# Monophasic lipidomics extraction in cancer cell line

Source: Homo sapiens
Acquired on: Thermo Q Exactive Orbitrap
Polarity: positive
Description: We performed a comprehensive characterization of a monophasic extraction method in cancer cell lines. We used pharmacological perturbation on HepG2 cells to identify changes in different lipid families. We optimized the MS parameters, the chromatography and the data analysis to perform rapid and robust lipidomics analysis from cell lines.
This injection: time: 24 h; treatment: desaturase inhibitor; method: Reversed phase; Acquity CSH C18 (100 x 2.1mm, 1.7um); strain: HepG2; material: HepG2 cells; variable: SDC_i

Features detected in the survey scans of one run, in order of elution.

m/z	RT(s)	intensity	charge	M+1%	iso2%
761.1249	533	9.3e5	-	-	-
732.6110	533	5.8e5	-	-	-
761.5323	534	1.6e6	-	-	-
799.5434	534	8.8e5	-	-	-
868.5410	534	8.7e5	-	-	-
847.6931	534	7.3e5	-	-	-
804.6248	534	5.6e5	-	-	-
934.6400	535	2.9e6	-	-	-
818.6038	535	2.0e6	-	-	-
582.5085	535	1.1e6	1	43	-
552.5073	535	4.2e5	-	-	-
888.6449	536	3.6e6	1	52	24
834.5984	536	3.1e6	1	40	-
887.5594	536	2.4e6	-	-	-
812.5381	536	1.9e6	1	63	-
828.5725	536	1.2e6	1	40	-
813.6974	536	5.9e5	-	-	-
366.2635	536	4.5e5	-	-	-
820.5808	537	1.8e6	1	72	-
755.6035	537	1.3e6	-	-	-
881.5443	537	9.7e5	-	-	-
780.5520	537	6.6e5	-	-	-
668.5163	537	2.4e5	-	-	-
756.5554	538	5.4e6	1	55	-
892.6701	538	2.2e6	1	63	-
762.1382	538	4.9e5	-	-	-
891.7129	538	4.9e5	-	-	-
903.7192	538	3.6e5	-	-	-
564.5354	539	3.3e6	1	50	-
710.5910	539	2.2e6	1	38	-
546.5245	539	1.7e6	1	37	-
841.5747	539	1.1e6	-	-	-
788.1893	539	6.1e5	-	-	-
577.5195	540	5.6e6	1	38	8
809.6510	540	3.4e6	1	59	10
759.6363	540	1.7e6	-	-	-
848.6112	540	1.3e6	-	-	-
805.6440	540	1.3e6	1	53	-
577.4952	540	1.1e6	1	46	-
819.6617	540	6.3e5	-	-	-
936.6490	540	6.0e5	-	-	-
795.6081	540	5.5e5	-	-	-
830.6365	540	4.6e5	-	-	-
913.5746	541	1.6e6	1	62	-
632.5280	541	1.2e6	1	33	-
604.5110	541	5.5e5	-	-	-
769.1319	542	6.8e5	1	36	-
883.6877	542	5.4e5	-	-	-
767.9971	543	1.2e6	1	48	-
341.3049	543	4.0e5	-	-	-
680.5213	543	3.3e5	-	-	-
1121.9954	543	2.5e5	-	-	-
745.1019	543	2.2e5	-	-	-
855.6586	544	3.2e6	1	59	21
603.5351	544	3.2e6	1	38	11
806.5675	544	1.8e6	1	40	-
869.6739	544	1.6e6	1	54	35
806.5098	544	1.2e6	1	60	-
603.5091	544	1.1e6	-	-	-
703.5766	544	4.0e5	-	-	-
744.0257	544	3.7e5	-	-	-
675.4953	544	2.6e5	-	-	-
778.5589	545	3.2e6	1	42	29
850.6307	545	1.5e6	1	46	-
820.6207	545	1.4e6	1	65	-
896.6233	545	1.1e6	1	47	-
831.6572	545	1.1e6	1	76	-
658.5409	545	7.9e5	1	46	-
653.5505	545	4.9e5	-	-	-
826.6751	545	4.7e5	-	-	-
619.5658	545	4.0e5	-	-	-
804.5739	545	3.6e5	-	-	-
662.5728	545	3.2e5	-	-	-
723.5119	545	2.2e5	-	-	-
829.6788	546	2.8e6	1	62	-
778.5900	546	2.5e6	1	65	16
736.5454	546	5.1e5	1	48	-
845.6730	546	4.7e5	1	69	-
910.4915	546	4.5e5	-	-	-
544.4943	546	2.8e5	-	-	-
890.6533	546	2.6e5	-	-	-
580.6029	546	2.0e5	-	-	-
803.6624	547	1.7e6	1	52	-
754.6188	547	8.8e5	-	-	-
904.6743	547	7.9e5	1	56	-
782.5124	547	7.1e5	1	44	-
906.5615	547	6.0e5	-	-	-
876.6481	547	4.8e5	1	50	-
785.6556	547	4.8e5	-	-	-
707.4920	547	4.5e5	-	-	-
777.6457	547	3.6e5	-	-	-
884.6178	548	2.4e5	-	-	-
657.5825	549	3.7e6	1	47	-
740.5207	549	2.3e6	1	50	-
939.5944	549	2.1e6	1	51	19
796.6203	549	2.0e6	1	51	-
552.5354	549	1.6e6	1	37	-
534.5245	549	7.7e5	1	51	-
860.4791	549	4.4e5	-	-	-
639.6376	549	3.6e5	-	-	-
955.5616	549	3.3e5	-	-	-
904.6041	549	2.8e5	-	-	-
607.5667	549	2.6e5	-	-	-
383.3310	549	2.0e5	-	-	-
834.5979	550	4.1e6	1	61	-
917.6126	550	1.9e6	1	56	-
562.5168	550	1.5e6	1	31	-
932.5740	550	1.1e6	1	52	-
1080.0643	550	1.1e6	-	-	-
641.6548	550	8.4e5	1	48	-
522.5230	550	7.5e5	-	-	-
878.5933	550	5.0e5	-	-	-
653.5932	550	4.6e5	-	-	-
812.0008	550	4.2e5	-	-	-
775.1555	550	3.8e5	-	-	-
850.5719	550	3.8e5	1	58	-
899.7208	550	3.7e5	-	-	-
728.5241	550	2.9e5	-	-	-
925.6794	550	2.9e5	-	-	-
954.5554	550	2.8e5	-	-	-
613.6217	550	2.6e5	-	-	-
604.5113	550	2.4e5	-	-	-
537.5359	550	2.0e5	-	-	-
805.6425	550	1.9e5	-	-	-
706.5389	551	5.0e6	1	46	12
797.5841	551	2.7e6	-	-	-
627.6399	551	2.4e6	1	44	10
894.5595	551	1.9e6	1	49	11
794.6059	551	1.7e6	1	47	-
584.5738	551	1.1e6	1	42	-
861.7033	551	6.7e5	1	48	-
774.0472	551	5.0e5	1	53	-
775.1758	551	4.6e5	3	105	-
570.5083	551	4.1e5	-	-	-
812.0157	551	3.9e5	2	158	-
916.5394	551	3.8e5	-	-	-
846.5983	551	3.6e5	-	-	-
833.6629	551	3.0e5	-	-	-
828.5733	551	2.7e5	-	-	-
776.1798	551	2.2e5	-	-	-
861.6130	551	2.2e5	-	-	-
770.6065	552	4.5e6	1	46	-
797.6536	552	4.0e6	1	62	15
988.7296	552	3.8e6	1	66	20
776.5616	552	2.4e6	1	56	-
820.6206	552	1.7e6	1	44	-
811.6664	552	9.4e5	-	-	-
1010.7089	552	7.7e5	1	62	-
818.6395	552	6.3e5	1	52	-
774.0333	552	6.2e5	-	-	-
970.7215	552	6.2e5	1	74	-
887.6589	552	5.5e5	-	-	-
875.7179	552	4.0e5	-	-	-
1112.6475	552	3.7e5	-	-	-
758.6167	552	3.5e5	-	-	-
646.6120	552	2.9e5	-	-	-
680.5224	552	2.8e5	1	58	-
1091.6709	552	2.7e5	-	-	-
490.4988	553	3.9e5	-	-	-
1076.4335	553	2.5e5	-	-	-
664.6228	553	2.4e5	-	-	-
798.5381	553	1.9e5	-	-	-
771.6383	554	3.7e6	1	48	-
1042.6707	554	3.3e6	1	60	23
816.5759	554	2.8e6	1	45	-
962.7140	554	1.9e6	1	63	22
822.5950	554	1.7e6	1	54	-
726.5427	554	1.1e6	1	41	-
806.5692	554	9.3e5	1	53	-
920.5773	554	5.2e5	1	42	-
984.6981	554	4.5e5	1	74	-
944.7013	554	4.2e5	-	-	-
860.6151	554	3.8e5	-	-	-
789.5213	554	2.1e5	-	-	-
747.6392	555	4.9e6	1	52	13
596.5261	555	4.2e5	1	41	-
844.6579	555	4.0e5	-	-	-
838.5600	555	3.8e5	1	61	-
1126.7310	555	3.7e5	1	68	-
905.6111	555	2.7e5	1	80	-
978.4562	555	2.6e5	-	-	-
1086.6324	555	2.5e5	-	-	-
852.6354	555	2.0e5	-	-	-
1131.6827	555	2.0e5	-	-	-
468.3898	555	2.0e5	-	-	-
778.5349	557	4.3e6	1	52	14
806.6251	557	1.2e6	1	59	14
922.6382	557	1.1e6	1	41	-
898.4941	557	8.8e5	1	49	-
269.0994	557	6.1e5	1	18	-
645.5830	557	4.3e5	-	-	-
615.5349	557	3.9e5	-	-	-
882.5612	557	3.7e5	-	-	-
927.5914	557	3.2e5	-	-	-
281.1654	557	2.7e5	-	-	-
858.6699	557	2.1e5	-	-	-
584.5611	558	8.8e5	1	42	-
753.5644	558	6.7e5	1	47	-
592.5669	558	5.7e5	1	56	-
784.6622	558	4.3e5	-	-	-
